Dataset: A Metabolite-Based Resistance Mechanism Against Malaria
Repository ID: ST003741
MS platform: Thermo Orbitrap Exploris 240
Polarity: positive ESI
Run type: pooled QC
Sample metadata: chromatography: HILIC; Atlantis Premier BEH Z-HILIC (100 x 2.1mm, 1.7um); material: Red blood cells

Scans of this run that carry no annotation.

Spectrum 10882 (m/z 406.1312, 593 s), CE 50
57.5140 [28]
192.9243 [31]
343.1418 [29]
406.1332 [100]

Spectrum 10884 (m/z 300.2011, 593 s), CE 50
57.3587 [73]
74.5585 [70]
91.3773 [66]
94.1238 [100]
114.2647 [67]
224.5292 [70]
294.1575 [77]

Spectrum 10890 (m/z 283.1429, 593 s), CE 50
89.0603 [13]
141.9227 [10]
239.1060 [100]

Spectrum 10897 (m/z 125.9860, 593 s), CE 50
47.2419 [20]
99.6161 [23]
106.5442 [22]
108.0444 [100]

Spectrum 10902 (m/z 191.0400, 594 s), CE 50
105.9639 [33]
126.1593 [26]
151.8176 [29]
191.0403 [100]

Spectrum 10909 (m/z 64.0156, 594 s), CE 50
47.9137 [90]
48.7080 [100]

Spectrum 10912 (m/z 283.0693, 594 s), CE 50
52.0398 [16]
191.9325 [18]
239.1049 [100]
283.0701 [52]

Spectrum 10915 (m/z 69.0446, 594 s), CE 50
49.1247 [9]
69.0446 [100]

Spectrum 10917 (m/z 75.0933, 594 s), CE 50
44.2867 [26]
46.0651 [83]
47.0684 [100]
49.4568 [24]
59.2342 [24]
61.0260 [27]
63.5124 [23]
64.3967 [27]

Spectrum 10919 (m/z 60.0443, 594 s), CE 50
40.6323 [1]
42.0338 [3]
43.0178 [39]
50.9567 [1]
60.0443 [100]

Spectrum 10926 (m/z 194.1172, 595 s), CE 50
58.0650 [32]
107.0487 [27]
135.0441 [100]
176.0713 [7]
194.1173 [56]

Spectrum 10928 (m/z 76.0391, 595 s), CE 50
41.6854 [30]
46.7056 [34]
55.3058 [33]
58.0825 [36]
76.0391 [100]

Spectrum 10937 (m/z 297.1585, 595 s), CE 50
59.0604 [100]
77.8982 [26]
82.0373 [26]
249.9060 [32]

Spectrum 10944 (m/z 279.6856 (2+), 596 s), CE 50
77.0745 [17]
84.0806 [33]
100.6708 [18]
120.0804 [23]
162.0870 [17]
175.7162 [17]
179.9138 [18]
183.1501 [22]
206.1517 [32]
279.6860 [100]
306.2172 [20]
432.0511 [19]

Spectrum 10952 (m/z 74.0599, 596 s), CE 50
46.0650 [100]
74.0600 [6]

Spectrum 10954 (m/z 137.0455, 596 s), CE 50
42.5153 [7]
48.5347 [7]
52.5653 [9]
66.1885 [7]
76.6121 [7]
137.0456 [100]

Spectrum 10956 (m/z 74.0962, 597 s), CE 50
46.0650 [11]
74.0963 [100]

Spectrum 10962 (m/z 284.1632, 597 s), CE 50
91.0393 [94]
106.1596 [76]
112.9919 [91]
228.3755 [100]

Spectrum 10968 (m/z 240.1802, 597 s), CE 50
50.9675 [42]
73.9042 [48]
79.9210 [57]
88.0757 [60]
132.1214 [100]

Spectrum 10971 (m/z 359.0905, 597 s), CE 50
81.9946 [10]
107.9790 [11]
191.0404 [100]
353.1174 [9]

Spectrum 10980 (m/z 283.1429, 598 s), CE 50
95.1696 [32]
170.7978 [27]
239.1060 [100]

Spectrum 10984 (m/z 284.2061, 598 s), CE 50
67.7956 [61]
77.7246 [70]
97.6443 [61]
171.0577 [59]
239.1064 [100]

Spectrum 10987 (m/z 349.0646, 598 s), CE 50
51.0822 [17]
116.0005 [32]
159.0059 [100]
200.0347 [21]
214.7528 [17]

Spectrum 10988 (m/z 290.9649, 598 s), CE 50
61.2291 [100]
71.2180 [94]
78.3913 [81]
79.9045 [79]
150.6218 [73]

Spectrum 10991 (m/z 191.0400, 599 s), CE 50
43.2537 [11]
50.6267 [12]
57.4559 [10]
61.8707 [11]
62.9817 [13]
71.1819 [10]
173.0294 [14]
191.0401 [100]

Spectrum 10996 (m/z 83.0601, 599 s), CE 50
42.0337 [100]
83.0602 [24]

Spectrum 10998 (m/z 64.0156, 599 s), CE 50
40.9752 [74]
41.9173 [76]
43.0578 [100]
43.1546 [76]
43.2095 [80]
43.7296 [74]
44.5194 [79]
45.3875 [79]
45.6507 [81]
48.3523 [78]
48.8785 [76]
50.1760 [85]
50.3745 [83]
50.5133 [76]
50.9254 [84]
53.2278 [79]
53.6625 [83]
53.8242 [77]
55.6822 [85]
58.4335 [76]
61.0201 [84]
61.9600 [72]
61.9686 [80]
64.0116 [78]

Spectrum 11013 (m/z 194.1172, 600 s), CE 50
58.0651 [25]
107.0491 [27]
135.0440 [100]
194.1174 [58]

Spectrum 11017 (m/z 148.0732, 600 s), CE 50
42.0419 [2]
56.0495 [2]
57.0529 [3]
84.0443 [35]
85.0476 [100]
86.0320 [1]
101.0706 [1]
102.0746 [3]
103.0586 [3]
107.0689 [1]
130.0502 [3]
131.0534 [52]

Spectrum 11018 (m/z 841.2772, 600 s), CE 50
135.5213 [100]
156.6970 [96]
210.2429 [87]
278.6261 [85]

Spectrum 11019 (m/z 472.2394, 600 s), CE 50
53.3747 [33]
59.7230 [39]
83.4702 [34]
86.0964 [100]
151.5446 [47]
369.4910 [40]
399.5361 [41]
463.1038 [35]

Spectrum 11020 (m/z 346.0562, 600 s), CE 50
128.9873 [100]
155.9976 [89]

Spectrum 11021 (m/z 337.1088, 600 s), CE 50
54.8233 [75]
106.5387 [87]
144.7962 [100]
243.4530 [95]

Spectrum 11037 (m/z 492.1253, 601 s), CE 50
105.8496 [90]
128.9871 [91]
147.8822 [92]
148.8515 [83]
155.9983 [100]
417.9998 [93]
428.3056 [83]

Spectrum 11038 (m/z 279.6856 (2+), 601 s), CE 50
59.2341 [43]
84.0811 [56]
86.3441 [36]
99.3266 [40]
110.6857 [38]
179.6015 [37]
260.8102 [40]
279.6873 [100]
534.2381 [39]

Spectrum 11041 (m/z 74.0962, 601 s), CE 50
46.0651 [11]
74.0964 [100]

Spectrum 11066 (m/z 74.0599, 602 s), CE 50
46.0651 [100]

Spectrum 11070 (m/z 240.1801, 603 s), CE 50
64.5558 [100]
71.0499 [100]

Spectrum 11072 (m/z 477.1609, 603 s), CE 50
62.0868 [92]
246.7694 [92]
322.2922 [100]
395.1022 [91]

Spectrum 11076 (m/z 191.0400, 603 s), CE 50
43.6646 [13]
46.6335 [10]
63.7494 [11]
87.8644 [10]
117.3158 [11]
191.0399 [100]
